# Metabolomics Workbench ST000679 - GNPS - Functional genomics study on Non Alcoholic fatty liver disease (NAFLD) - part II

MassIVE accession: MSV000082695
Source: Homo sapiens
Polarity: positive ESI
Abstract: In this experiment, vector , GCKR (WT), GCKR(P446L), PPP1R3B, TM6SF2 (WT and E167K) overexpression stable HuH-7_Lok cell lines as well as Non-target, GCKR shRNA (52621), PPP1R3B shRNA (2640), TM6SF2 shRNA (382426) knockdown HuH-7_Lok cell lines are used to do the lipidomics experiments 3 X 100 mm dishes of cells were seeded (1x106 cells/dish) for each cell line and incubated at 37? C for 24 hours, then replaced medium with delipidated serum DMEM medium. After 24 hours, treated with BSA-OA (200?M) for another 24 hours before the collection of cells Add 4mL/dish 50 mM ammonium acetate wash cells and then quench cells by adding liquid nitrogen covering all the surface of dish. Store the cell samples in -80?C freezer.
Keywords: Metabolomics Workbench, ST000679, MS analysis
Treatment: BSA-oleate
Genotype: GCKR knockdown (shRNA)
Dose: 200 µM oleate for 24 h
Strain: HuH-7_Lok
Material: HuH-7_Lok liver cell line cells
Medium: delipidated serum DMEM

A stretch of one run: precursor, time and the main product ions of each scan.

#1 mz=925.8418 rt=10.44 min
313.2719	167
575.5030	107
576.5039	198
577.5172	273
578.5195	444
601.5172	635
602.5202	999
603.5345	126
604.5363	216
625.5171	155
626.5204	324
627.5319	89
628.5366	150
651.5330	101
652.5369	234
655.5641	92
656.5678	208
908.7771	548

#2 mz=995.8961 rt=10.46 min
88.1134	999
89.1162	132
601.5163	84
602.5181	63
603.5508	68
604.5267	46
924.8013	51
978.7975	47
978.8280	87
992.7064	58

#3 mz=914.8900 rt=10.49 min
339.2897	39
563.5028	66
578.5171	41
589.5175	288
590.5203	44
591.5294	82
601.5152	135
603.5337	529
615.5325	999
617.5482	164
627.5316	61
629.5485	243
632.6326	226
643.5646	60
650.6416	88
879.7764	44
896.8765	106
897.7851	245

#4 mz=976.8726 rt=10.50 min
311.2389	84
339.2877	185
599.4978	104
601.5182	94
603.5308	312
625.5161	265
627.5325	292
629.5486	614
631.5635	999
649.5162	275
651.5314	238
653.5485	838
655.5631	472
677.5475	766
679.5618	123
941.7850	103
959.8029	944
973.7014	85

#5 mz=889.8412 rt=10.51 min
563.5005	82
564.5049	135
576.5040	88
577.5178	80
578.5211	148
589.5170	602
590.5201	999
591.5310	79
592.5350	160
602.5197	99
603.5336	347
604.5366	696
615.5328	69
616.5358	162
617.5471	54
618.5520	115
630.5505	83
872.7748	165

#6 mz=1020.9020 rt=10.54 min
74.0953	56
88.1133	541
136.0610	88
552.4921	266
577.5215	272
578.5141	117
605.5812	119
627.5333	324
705.4581	72
855.7051	95
960.7583	201
1002.8984	102
1003.6716	137
1003.7018	359
1003.7381	999
1003.7590	51

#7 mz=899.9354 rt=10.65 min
271.2431	62
289.2535	92
313.2696	71
339.2876	95
575.5015	333
576.5052	437
577.5226	999
578.5217	92
599.5041	90
600.5080	155
601.5160	581
603.5337	330
627.5329	242
628.5345	139
629.5513	140
630.5627	90
882.7662	56
883.7784	123

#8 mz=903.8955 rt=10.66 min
265.2530	56
339.2901	56
552.5072	61
575.5035	53
576.5071	95
577.5184	284
578.5215	398
601.5186	53
602.5233	106
603.5327	750
604.5366	999
605.5536	116
606.5491	211
629.5497	197
630.5532	360
632.5698	112
868.7831	50
886.7935	313

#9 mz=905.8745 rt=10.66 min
553.5089	25
577.5131	50
578.5203	115
579.5239	161
580.5277	113
603.5338	169
604.5376	605
605.5411	999
606.5444	844
607.5563	61
608.5587	47
630.5529	62
631.5562	135
632.5600	131
633.5746	28
634.5771	25
870.7903	23
888.8012	140

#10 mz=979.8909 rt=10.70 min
339.2879	84
601.5173	94
602.5197	140
627.5337	166
628.5365	304
629.5483	216
630.5524	368
631.5637	125
632.5670	199
654.5510	135
655.5643	519
656.5684	999
658.5837	129
679.5656	151
680.5688	356
706.5810	88
944.8136	98
962.8252	787

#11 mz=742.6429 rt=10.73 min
147.1187	23
243.2098	27
287.2711	20
313.2835	29
369.3501	999
601.5224	116
627.5282	45
725.6099	38
742.6469	538

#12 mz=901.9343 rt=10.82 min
289.2497	29
339.2969	25
575.5105	23
576.5065	55
577.5184	250
578.5162	443
579.5375	34
601.5212	206
602.5178	427
603.5344	999
604.5392	231
627.5320	52
628.5394	116
629.5469	60
630.5519	52
884.7529	41
884.7866	98
885.7900	55

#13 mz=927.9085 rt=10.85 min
271.2431	48
289.2527	67
339.2891	99
340.2950	53
577.5232	80
578.5279	64
601.5244	40
603.5320	669
604.5366	999
605.5471	159
627.5333	263
628.5373	535
629.5493	328
630.5507	57
655.5654	57
892.7877	45
910.7956	254
911.8138	65

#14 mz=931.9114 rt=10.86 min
576.5071	79
577.5190	111
578.5219	173
603.5328	553
604.5364	735
605.5494	341
606.5511	477
629.5497	253
630.5529	401
631.5637	730
632.5671	999
634.5872	97
657.5812	128
658.5839	267
660.5996	125
896.8135	58
914.8243	407
928.8726	59

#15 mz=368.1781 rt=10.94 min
88.1115	999
89.1156	514
90.1221	142
102.1264	221
146.0978	72
166.9885	58
199.9734	42
203.0619	64
219.2116	22
225.1526	22
238.9828	69
267.1422	98
323.3158	81
368.1763	57

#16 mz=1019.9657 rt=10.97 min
369.3503	999
603.5452	35
605.5520	85
627.5371	59
629.5558	42
631.5682	97
655.5703	112
657.5895	61
659.5955	100
681.5878	57
683.6006	110
709.6169	46
737.6343	31
737.7088	61
937.8220	203
961.8163	35
965.8593	141
982.8831	98

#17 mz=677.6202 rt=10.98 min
81.0705	14
135.1219	19
175.1486	23
203.1700	19
215.1808	16
257.2234	14
287.2712	22
369.3525	135
389.3463	117
391.3290	22
395.3487	39
401.3419	22
563.4720	16
565.5008	16
579.5228	58
579.5566	48
659.5834	17
677.6208	999

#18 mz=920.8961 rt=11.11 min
537.4879	180
549.4851	67
551.5021	107
563.5016	103
565.5173	198
577.5185	231
579.5346	81
591.5355	466
593.5502	375
605.5503	618
607.5662	143
619.5665	835
621.5815	999
633.5814	646
647.5972	820
649.6123	81
661.6131	252
675.6274	131

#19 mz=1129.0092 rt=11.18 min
339.2842	16
547.4731	56
549.4855	44
573.4871	144
575.5042	91
577.5210	150
601.5165	51
603.5336	178
811.7175	11
829.7318	143
855.7464	144
857.7813	13
883.7852	14
1043.8655	13
1043.9189	15
1111.8240	11
1111.9695	12
1129.0105	999

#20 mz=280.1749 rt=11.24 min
121.0278	54
122.0322	42
149.0228	999
150.0265	983
205.0857	58
206.0894	169

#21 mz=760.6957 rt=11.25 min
184.0724	999
233.2209	25
243.2119	33
301.2853	36
369.3517	901
383.3636	239
504.3371	27
743.6776	44
760.6951	466

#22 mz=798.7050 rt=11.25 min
184.0730	32
367.3398	28
369.3506	999
391.2826	35
657.5753	24
781.6762	27
798.7139	675

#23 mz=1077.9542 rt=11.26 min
59.0615	9
134.1208	6
507.2831	7
726.6490	11
778.7141	7
976.8961	36
992.8686	129
992.9436	8
1017.8659	8
1017.8939	16
1019.8676	17
1019.9279	10
1060.9065	17
1060.9512	13
1067.8960	6
1077.9382	999

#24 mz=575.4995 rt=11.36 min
121.0990	8
149.0234	96
150.0291	38
205.0861	52
206.0895	31
219.2141	5
265.2591	5
279.1583	125
280.1638	118
311.2531	5
339.2848	20
575.5018	999

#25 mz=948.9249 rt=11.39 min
537.4861	85
549.4861	218
551.5007	105
563.5023	426
565.5186	92
577.5175	491
591.5336	102
619.5602	71
633.5815	52
647.5956	128
649.6111	999
661.6107	228
663.6268	131
675.6271	847
677.6430	181
689.6421	334
703.6593	166
931.8679	44

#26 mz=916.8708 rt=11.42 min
296.3291	29
575.4984	329
577.5182	34
591.5344	28
593.5854	44
603.5311	999
617.5540	200
631.5607	36
643.5968	33
647.6326	31
899.8096	38

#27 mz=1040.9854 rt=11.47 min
289.2537	65
603.5338	89
627.5311	111
628.5367	288
629.5410	243
631.5653	511
657.5751	69
659.5914	141
685.6072	105
687.6246	78
713.6437	623
715.6584	295
716.6638	865
717.6666	999
740.6624	201
741.6726	898
1005.9017	117
1023.9251	501

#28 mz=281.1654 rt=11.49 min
121.0262	30
122.0309	35
123.0352	31
149.0226	535
150.0263	771
151.0280	999
205.0893	42
206.0916	69
207.0906	168
281.1656	185

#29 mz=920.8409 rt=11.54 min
367.3364	32
369.3510	36
621.5601	999
623.5760	154
647.5782	37
649.5920	351
920.8441	744

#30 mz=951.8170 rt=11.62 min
537.4849	37
538.4928	38
551.5024	54
552.5034	68
565.5193	71
566.5224	96
579.5360	14
580.5414	19
649.6051	23
650.6183	50
663.6285	51
664.6328	119
669.5561	28
677.6442	122
678.6445	323
691.6595	22
692.6644	51
951.8172	999

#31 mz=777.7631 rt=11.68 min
147.1159	24
161.1313	27
243.2108	23
369.3518	959
370.3553	999
760.7039	64

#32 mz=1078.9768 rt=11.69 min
667.5607	10
679.5615	13
693.5726	7
701.6490	17
703.6646	33
715.6452	16
715.6701	11
727.6641	11
729.6697	36
743.6859	18
753.6619	8
755.6956	22
757.7064	8
779.6906	34
993.8874	93
1020.9007	128
1061.9457	70
1078.9686	999

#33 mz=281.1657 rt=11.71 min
121.0270	33
122.0336	32
123.0332	28
149.0225	469
150.0260	797
151.0281	999
205.0862	21
206.0888	81
207.0914	171
281.1662	216

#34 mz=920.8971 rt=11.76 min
577.5126	208
619.5913	30
621.5515	76
621.6151	652
647.6315	999
649.6173	100
675.6658	30
903.8726	119
920.8887	771

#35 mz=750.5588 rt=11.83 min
88.1131	74
184.0850	10
217.2085	8
243.2071	13
367.3289	9
369.3485	373
732.4500	13
748.2877	9
750.5538	999

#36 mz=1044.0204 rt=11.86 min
603.5323	260
604.5375	320
630.5516	68
631.5647	215
632.5678	316
657.5731	50
658.5822	71
660.6003	72
688.6279	60
689.6370	53
690.6456	114
715.6584	170
716.6610	385
717.6715	57
718.6779	138
743.6894	455
744.6924	999
1026.9476	180

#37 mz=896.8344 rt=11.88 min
367.3364	33
369.3490	33
573.4825	47
575.5046	20
595.5378	51
623.5765	999
651.6006	33
879.7376	23
896.8347	866

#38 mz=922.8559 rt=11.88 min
367.3347	35
369.3505	24
621.5622	58
623.5771	999
649.5934	431
651.6106	28
922.8583	735

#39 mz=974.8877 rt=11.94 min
367.3355	24
369.3501	43
621.5616	11
623.5733	194
647.5761	71
649.5872	203
651.6057	133
673.5894	16
674.6011	11
675.6037	510
701.6161	202
957.8757	11
974.8875	999

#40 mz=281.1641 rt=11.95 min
121.0285	34
122.0331	34
123.0323	25
149.0230	532
150.0267	792
151.0283	999
205.0843	42
206.0906	71
207.0920	156
281.1653	253

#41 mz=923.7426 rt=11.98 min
473.4401	8
578.5406	10
579.5201	6
622.6100	12
623.5797	85
624.5811	173
636.6403	8
649.5800	19
649.6111	9
649.6522	19
650.5013	7
650.5949	71
650.6387	23
650.6648	9
652.6205	7
879.7444	14
906.7858	13
923.7504	999

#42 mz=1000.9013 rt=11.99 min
367.3396	13
621.5624	26
623.5734	131
647.5784	12
649.5897	126
651.6014	17
673.5930	191
677.6254	56
701.6232	595
1000.9047	999

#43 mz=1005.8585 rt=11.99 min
577.5266	82
578.5226	181
591.5345	195
592.5351	306
605.5522	199
606.5536	347
677.6443	61
678.6475	107
692.6635	95
703.6587	121
704.6663	292
705.6738	366
706.6781	757
717.6762	95
718.6790	256
731.6860	70
732.6954	326
1005.8676	999

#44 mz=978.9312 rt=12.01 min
551.4995	24
565.5193	83
579.5333	66
593.5493	32
603.5229	15
649.6024	21
651.6039	18
655.5479	18
655.5771	19
677.6401	104
679.5598	21
679.6258	60
691.6484	42
691.6768	27
705.6725	162
961.8008	19
961.8406	22
978.9256	999

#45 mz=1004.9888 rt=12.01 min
563.4975	41
577.5152	353
591.5317	455
605.5472	382
619.5607	50
675.6271	23
677.6381	105
689.6497	48
691.6585	96
703.6540	403
705.6721	999
717.6664	383
719.6941	56
731.6872	432
733.6967	37
745.7048	26

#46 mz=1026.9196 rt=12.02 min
369.3520	22
621.5547	30
623.5745	75
647.5718	32
649.5862	335
651.6132	14
673.5875	92
675.6146	30
677.6251	20
697.5676	11
699.6025	48
699.6321	12
701.6152	54
703.6398	20
727.6375	206
1009.8905	14
1009.9416	10
1026.9165	999

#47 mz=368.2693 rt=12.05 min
88.1125	999
89.1160	458
90.1181	72
102.0924	41
102.1309	26
146.1042	22
199.9686	51
284.2023	25
323.3109	26
326.2018	27

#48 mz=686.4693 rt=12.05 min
113.1289	44
149.0246	400
167.0322	123
205.0855	80
205.1030	30
261.1470	41
279.1610	384
341.0191	43
343.0197	47
391.2841	999
408.3140	38
429.0808	70
431.0986	44

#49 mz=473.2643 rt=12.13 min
59.0613	128
88.1099	78
102.1229	34
226.9942	10
368.9630	38
378.9277	13
413.2754	255
414.2661	102
456.2319	57
473.2685	999

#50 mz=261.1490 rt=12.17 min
88.1133	310
98.9736	999
141.0095	678
142.0315	430
156.9798	226
158.9942	379
160.0031	152
178.0624	160
201.0600	170
201.0750	85
202.0629	85
219.1189	89

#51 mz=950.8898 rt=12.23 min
367.3362	38
623.5746	246
627.5341	22
649.5913	619
651.6068	939
677.6234	59
950.8876	999

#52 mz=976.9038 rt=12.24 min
367.3339	18
621.5611	80
623.5757	69
649.5916	678
651.6064	90
675.6057	58
677.6232	367
703.6334	16
976.9053	999

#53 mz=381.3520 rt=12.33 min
60.0831	31
102.1281	999
103.1312	406
299.2729	31
381.3505	216

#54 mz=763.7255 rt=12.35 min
184.0721	18
243.2120	8
257.2264	10
259.2404	14
287.2717	20
301.2884	9
369.3514	277
377.3750	15
395.3897	36
475.4500	64
487.4496	12
501.4669	8
555.5057	14
609.5630	15
623.5808	8
637.5831	8
651.6102	10
763.7348	999
